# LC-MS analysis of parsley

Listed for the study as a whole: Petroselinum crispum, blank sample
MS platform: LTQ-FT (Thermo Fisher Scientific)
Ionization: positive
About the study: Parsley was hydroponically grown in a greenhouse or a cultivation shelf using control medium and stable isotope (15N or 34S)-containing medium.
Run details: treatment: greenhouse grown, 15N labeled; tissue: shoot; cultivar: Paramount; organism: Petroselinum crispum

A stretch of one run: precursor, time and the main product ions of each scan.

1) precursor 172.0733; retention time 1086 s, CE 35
{"MZ": [80.9062, 86.0185, 88.8631, 90.0805, 98.0218, 101.9299, 110.1455, 116.0094, 125.9628, 127.9534, 130.1604, 131.1125, 144.0911, 154.0715, 154.8775, 157.0517],
 "intensity": [5, 10, 20, 5, 5, 6, 9, 19, 25, 28, 23, 13, 15, 100, 11, 22]}

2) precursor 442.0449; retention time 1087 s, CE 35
{"MZ": [232.1646, 254.1648, 266.0725, 267.2081, 279.2264, 283.2634, 293.9990, 300.8497, 306.8600, 308.2216, 321.8909, 343.9973, 353.9250, 367.6691, 374.0883, 379.1399, 380.3793, 395.8806, 398.0108, 406.8966, 414.1836, 423.2666, 424.0531, 425.0301],
 "intensity": [10, 19, 64, 11, 37, 12, 29, 38, 27, 14, 14, 20, 10, 17, 49, 12, 11, 39, 21, 22, 18, 45, 100, 13]}

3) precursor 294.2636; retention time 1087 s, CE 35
{"MZ": [249.0013, 276.1114],
 "intensity": [100, 8]}

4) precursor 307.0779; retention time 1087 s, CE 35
{"MZ": [130.8881, 177.0418, 219.0992, 244.9467, 261.1033, 271.0006, 289.1312],
 "intensity": [100, 7, 5, 6, 13, 7, 73]}

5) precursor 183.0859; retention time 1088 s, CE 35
{"MZ": [129.8865, 138.1006, 141.9737, 142.9519, 147.9550, 156.1066, 165.9844],
 "intensity": [5, 8, 8, 19, 34, 7, 100]}

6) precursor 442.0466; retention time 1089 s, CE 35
{"MZ": [161.0758, 237.1000, 256.2195, 279.2786, 280.1258, 306.9041, 308.1293, 312.1099, 315.2784, 316.2919, 318.9367, 325.8986, 338.1614, 369.9020, 376.0543, 395.8211, 397.2931, 413.3859, 424.1772, 426.3334, 433.0160],
 "intensity": [6, 9, 8, 13, 10, 15, 6, 22, 7, 11, 6, 9, 12, 11, 20, 6, 56, 10, 100, 8, 20]}

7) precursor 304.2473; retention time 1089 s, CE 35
{"MZ": [201.9600, 204.8383, 215.9794, 230.0746, 241.1609, 245.1676, 259.0389, 260.1936, 262.8556, 268.2200, 276.1437, 286.2346, 287.0297],
 "intensity": [5, 5, 14, 6, 13, 9, 4, 8, 27, 8, 4, 100, 56]}

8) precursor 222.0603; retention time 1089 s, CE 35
{"MZ": [112.8754, 123.0595, 151.9963, 168.9112, 181.0947, 186.8352, 204.1434, 205.1196],
 "intensity": [7, 7, 41, 10, 10, 100, 38, 12]}

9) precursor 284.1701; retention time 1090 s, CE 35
{"MZ": [94.9493, 104.9725, 135.1563, 177.0360, 212.1669, 223.2101, 230.8060, 238.0022, 239.0728, 242.1378, 248.1026, 248.9813, 253.9810, 255.8766, 265.2196, 266.0252, 267.1734, 270.1281],
 "intensity": [10, 28, 6, 7, 5, 6, 39, 10, 7, 9, 52, 100, 9, 4, 6, 36, 10, 58]}

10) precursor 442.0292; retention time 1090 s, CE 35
{"MZ": [228.8367, 236.1460, 307.1080, 308.0581, 310.1190, 310.9896, 311.8645, 322.2693, 383.3119, 394.0094, 396.0278, 396.9699, 401.0699, 411.2915, 423.4609, 424.1296, 424.9269],
 "intensity": [18, 11, 26, 100, 11, 36, 23, 22, 79, 20, 63, 30, 35, 23, 91, 48, 16]}

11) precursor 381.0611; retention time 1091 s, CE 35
{"MZ": [130.9990, 165.1198, 201.0272, 219.0225, 221.1082, 243.2794, 252.2098, 264.9436, 277.0587, 291.1501, 315.2228, 319.0797, 320.8897, 335.0040, 337.0546, 345.0505, 351.1784, 362.9115, 365.0879],
 "intensity": [11, 7, 75, 56, 4, 4, 4, 5, 13, 12, 12, 37, 15, 18, 30, 23, 10, 100, 6]}

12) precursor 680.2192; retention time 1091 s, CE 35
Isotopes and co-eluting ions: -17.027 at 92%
{"MZ": [210.9465, 233.0181, 255.0337, 281.1104, 298.9022, 306.9229, 347.3848, 364.8507, 452.9094, 454.2175, 460.7134, 471.0648, 472.6725, 496.5877, 512.5233, 530.2767, 544.3508, 594.3736, 606.6208, 662.7711],
 "intensity": [55, 22, 21, 100, 54, 30, 17, 21, 28, 17, 35, 22, 22, 15, 26, 24, 66, 24, 34, 73]}

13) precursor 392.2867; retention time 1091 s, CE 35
{"MZ": [148.9162, 150.0555, 167.0466, 168.0544, 230.1981, 257.9840, 259.8108, 278.8084, 279.8752, 286.0686, 331.6804, 345.8091, 347.9647, 361.8158, 374.0047, 375.0769],
 "intensity": [100, 41, 21, 4, 6, 4, 5, 8, 32, 5, 7, 13, 4, 7, 8, 6]}

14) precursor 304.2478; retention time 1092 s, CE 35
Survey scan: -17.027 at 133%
{"MZ": [131.1032, 156.0614, 165.9935, 172.1361, 173.8942, 186.2306, 189.9995, 195.8938, 199.2353, 199.8813, 202.9309, 203.8515, 214.0941, 219.9271, 228.1426, 243.9901, 248.0730, 256.2645, 257.7740, 260.1986, 262.0667, 262.8048, 272.1172, 274.8993, 276.2449, 277.2921, 284.7122, 286.1157, 286.8533],
 "intensity": [4, 5, 7, 5, 5, 6, 6, 8, 18, 5, 23, 7, 4, 13, 12, 14, 4, 4, 29, 19, 5, 28, 10, 11, 12, 6, 4, 95, 100]}

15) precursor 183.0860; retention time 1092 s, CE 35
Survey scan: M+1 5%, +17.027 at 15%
{"MZ": [128.9448, 141.9267, 147.0497, 164.9434],
 "intensity": [9, 9, 54, 100]}

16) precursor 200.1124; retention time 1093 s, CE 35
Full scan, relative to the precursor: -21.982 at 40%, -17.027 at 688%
{"MZ": [97.9808, 99.9713, 104.8890, 121.9676, 128.9785, 142.0293, 156.0539, 158.9766, 175.9901, 181.9671, 183.0353, 191.0755],
 "intensity": [13, 5, 4, 7, 6, 5, 6, 65, 7, 100, 98, 5]}

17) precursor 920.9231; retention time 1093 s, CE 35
{"MZ": [676.2090, 678.2463, 704.9831, 790.2031],
 "intensity": [40, 100, 50, 86]}

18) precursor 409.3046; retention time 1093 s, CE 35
{"MZ": [131.1063, 145.0656, 219.2432, 222.1305, 253.0476, 260.9774, 264.2456, 270.9774, 277.3227, 279.2054, 289.0196, 303.0389, 305.3660, 306.9579, 319.1036, 328.9942, 330.0483, 347.0708, 347.7255, 348.9419, 349.7964, 350.9850, 355.3521, 362.8923, 365.2194, 373.1817, 379.0332, 380.2314, 380.9210, 389.1361, 391.1163, 391.8842],
 "intensity": [14, 5, 7, 5, 4, 5, 4, 15, 4, 21, 13, 10, 4, 9, 9, 12, 5, 8, 7, 40, 5, 5, 5, 22, 15, 14, 15, 6, 8, 14, 100, 9]}

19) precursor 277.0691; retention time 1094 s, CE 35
{"MZ": [114.9413, 217.0480, 230.9454, 235.2236, 259.0640],
 "intensity": [4, 5, 12, 100, 26]}

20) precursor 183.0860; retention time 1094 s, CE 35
{"MZ": [129.0148, 141.9810, 146.9129, 164.9302],
 "intensity": [9, 11, 53, 100]}

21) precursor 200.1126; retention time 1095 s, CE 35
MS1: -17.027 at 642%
{"MZ": [93.8574, 98.0512, 111.9334, 121.9867, 130.0990, 139.0615, 143.9594, 158.9529, 161.9867, 164.0558, 171.1155, 172.0760, 176.9661, 181.9389, 183.0111, 191.2020],
 "intensity": [6, 9, 8, 5, 5, 5, 6, 34, 6, 7, 4, 10, 4, 98, 100, 8]}

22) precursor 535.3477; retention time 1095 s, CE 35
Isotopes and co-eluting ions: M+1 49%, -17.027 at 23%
{"MZ": [267.0499, 281.1250, 519.2510],
 "intensity": [11, 35, 100]}

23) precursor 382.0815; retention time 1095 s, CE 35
{"MZ": [126.9220, 176.1252, 200.9347, 202.1431, 213.0203, 216.8543, 218.8542, 233.9753, 235.2605, 242.1374, 252.0717, 253.0538, 272.2286, 291.8060, 307.2311, 308.0501, 310.2468, 316.9545, 322.1003, 323.1907, 336.2158, 337.1044, 347.1219, 352.3452, 363.8955, 364.7249, 373.1570],
 "intensity": [12, 6, 7, 4, 5, 18, 17, 7, 9, 16, 25, 7, 20, 5, 4, 11, 11, 6, 13, 4, 11, 20, 24, 11, 100, 6, 19]}

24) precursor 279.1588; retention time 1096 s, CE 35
{"MZ": [102.9966, 120.9489, 131.0083, 149.0621, 156.9400, 175.0244, 179.0802, 190.9515, 200.9651, 204.9101, 218.9536, 221.2489, 223.1950, 233.0113, 235.1777, 237.2727, 243.1299, 248.9992, 250.7925, 261.0233, 270.1528],
 "intensity": [10, 5, 20, 100, 6, 5, 6, 17, 11, 46, 10, 8, 6, 23, 4, 7, 5, 7, 7, 66, 8]}

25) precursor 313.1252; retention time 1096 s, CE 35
{"MZ": [131.0365, 146.9773, 165.0367, 182.8821, 271.9965, 295.2056],
 "intensity": [6, 6, 11, 100, 42, 19]}

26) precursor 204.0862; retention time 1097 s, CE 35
{"MZ": [85.0266, 95.9709, 110.1041, 114.0109, 125.9425, 127.0262, 133.1456, 138.0684, 144.0385, 144.9375, 147.0965, 150.0499, 156.0259, 157.9715, 162.0999, 162.9680, 168.0718, 181.0512, 186.0238, 186.9961],
 "intensity": [16, 23, 5, 54, 62, 12, 5, 27, 27, 56, 8, 8, 23, 5, 13, 27, 100, 7, 59, 30]}

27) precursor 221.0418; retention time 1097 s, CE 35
{"MZ": [73.0138, 84.9341, 90.8664, 104.9716, 122.0471, 123.0378, 135.0996, 147.0610, 148.9873, 150.9603, 157.0311, 158.8728, 161.0317, 163.1192, 164.9734, 174.9377, 176.9878, 179.0912, 185.0249, 193.0694, 203.0189],
 "intensity": [5, 5, 6, 21, 29, 36, 5, 5, 7, 4, 9, 5, 7, 9, 5, 30, 9, 6, 6, 84, 100]}

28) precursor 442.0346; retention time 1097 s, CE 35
{"MZ": [130.9740, 163.0561, 175.1715, 189.1817, 209.1646, 225.8998, 268.9665, 278.9379, 294.1862, 300.6942, 301.7512, 311.7820, 314.9383, 329.7704, 352.2656, 353.9163, 366.1804, 369.4270, 381.7100, 394.1811, 396.0722, 401.2164, 406.1376, 410.1122, 411.9348, 423.1638, 424.1537, 424.9567],
 "intensity": [21, 22, 11, 7, 15, 9, 12, 17, 17, 17, 85, 10, 11, 22, 15, 48, 18, 19, 67, 10, 14, 12, 23, 8, 58, 48, 100, 26]}

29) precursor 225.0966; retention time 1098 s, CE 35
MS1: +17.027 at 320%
{"MZ": [104.9117, 126.9636, 147.0098, 165.1294, 179.0214, 181.1401, 183.0550, 183.9859, 189.1994, 196.9297, 207.0432, 208.1418, 209.0422],
 "intensity": [9, 5, 8, 8, 23, 5, 6, 11, 8, 21, 100, 9, 40]}

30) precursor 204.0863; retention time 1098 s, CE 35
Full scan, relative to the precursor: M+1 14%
{"MZ": [59.9713, 82.8719, 83.8786, 84.9179, 96.0176, 96.9020, 113.9928, 125.9212, 126.9369, 138.0536, 143.9997, 145.0085, 147.1129, 150.0417, 156.0673, 162.0927, 162.9818, 167.9680, 176.0104, 181.0322, 186.0060, 187.0264],
 "intensity": [100, 5, 4, 18, 14, 4, 49, 46, 8, 17, 25, 69, 7, 6, 28, 9, 25, 94, 7, 15, 67, 30]}

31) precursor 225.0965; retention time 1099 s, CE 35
{"MZ": [104.9635, 120.8465, 124.9540, 147.0510, 165.0375, 168.9827, 179.0928, 181.1368, 184.0546, 189.0651, 197.0485, 207.0200, 208.1616, 208.9314],
 "intensity": [15, 5, 4, 9, 9, 8, 21, 5, 9, 13, 20, 100, 10, 40]}

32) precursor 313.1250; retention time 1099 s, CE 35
{"MZ": [131.0321, 147.0721, 164.9519, 181.0441, 183.0235, 267.0295, 271.8271, 295.0408],
 "intensity": [10, 6, 14, 5, 100, 5, 56, 33]}

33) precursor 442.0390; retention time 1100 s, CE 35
{"MZ": [147.1810, 148.9870, 240.9459, 248.0248, 252.9696, 267.2966, 279.1521, 297.1902, 299.8396, 312.0440, 313.3834, 325.1686, 334.3422, 343.3481, 365.2507, 367.2190, 367.8915, 369.0298, 379.9792, 395.3227, 396.0061, 407.1664, 414.4518, 424.0491],
 "intensity": [6, 11, 9, 6, 7, 5, 12, 7, 14, 23, 5, 8, 8, 16, 22, 18, 8, 15, 37, 15, 16, 12, 5, 100]}

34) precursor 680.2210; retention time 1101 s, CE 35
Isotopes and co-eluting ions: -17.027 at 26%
{"MZ": [254.9174, 299.1839, 304.9299, 313.9281, 322.7956, 359.1376, 364.4462, 365.1668, 418.3453, 454.9084, 469.9836, 495.6599, 503.9756, 517.8008, 544.2637, 644.5031, 661.3676],
 "intensity": [27, 86, 68, 100, 23, 32, 88, 44, 26, 37, 25, 54, 47, 63, 57, 87, 53]}

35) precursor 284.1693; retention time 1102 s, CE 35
{"MZ": [92.9818, 94.8855, 104.9047, 109.0059, 120.8997, 135.1195, 136.0574, 149.1948, 152.1264, 164.8905, 166.9299, 176.9922, 180.0642, 196.1880, 204.9000, 230.8531, 237.9041, 239.0500, 247.2933, 248.2244, 249.0210, 256.0677, 257.2866, 266.0227, 266.9991, 270.0806],
 "intensity": [4, 5, 30, 5, 7, 6, 6, 4, 4, 4, 9, 9, 5, 14, 4, 36, 13, 6, 6, 51, 100, 7, 4, 39, 7, 62]}

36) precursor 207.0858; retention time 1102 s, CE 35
{"MZ": [88.9540, 118.9773, 126.9576, 129.0250, 133.0299, 144.9665, 146.9746, 151.0407, 160.9624, 170.9672, 178.9645, 189.0130],
 "intensity": [13, 7, 18, 8, 30, 21, 10, 58, 13, 38, 5, 100]}

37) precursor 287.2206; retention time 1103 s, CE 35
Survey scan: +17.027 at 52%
{"MZ": [124.9492, 174.9561, 176.9996, 191.1241, 199.1826, 203.0317, 206.0593, 225.0439, 240.9686, 269.0548, 277.9045],
 "intensity": [100, 8, 5, 5, 5, 33, 5, 9, 9, 22, 5]}

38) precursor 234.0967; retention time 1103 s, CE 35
{"MZ": [104.9624, 112.0678, 122.0343, 134.1084, 143.8790, 144.8807, 147.9401, 170.9313, 178.0587, 187.9398, 189.1304, 189.9770, 192.9702, 206.1764, 215.0976, 216.0353, 217.1642],
 "intensity": [16, 6, 32, 4, 5, 6, 4, 6, 5, 40, 10, 24, 34, 23, 12, 100, 24]}

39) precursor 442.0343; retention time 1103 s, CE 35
{"MZ": [255.2872, 267.9708, 272.9995, 278.8764, 280.0699, 283.3132, 311.0130, 322.3091, 326.1583, 334.1750, 342.1687, 351.8084, 372.9727, 379.9741, 398.0587, 399.9489, 422.7558, 423.4872, 424.3981],
 "intensity": [14, 29, 25, 7, 22, 13, 22, 12, 9, 10, 15, 22, 40, 15, 21, 24, 32, 83, 100]}

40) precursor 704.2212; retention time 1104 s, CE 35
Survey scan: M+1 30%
{"MZ": [219.1721, 242.8929, 284.2177, 287.2188, 322.1281, 329.0387, 346.9339, 362.3042, 364.8596, 375.0562, 397.2598, 432.7272, 492.5539, 513.7256, 520.8602, 555.7214, 633.1109, 650.4011, 668.6011],
 "intensity": [18, 8, 6, 10, 5, 5, 15, 10, 100, 5, 22, 9, 11, 11, 19, 24, 30, 9, 5]}
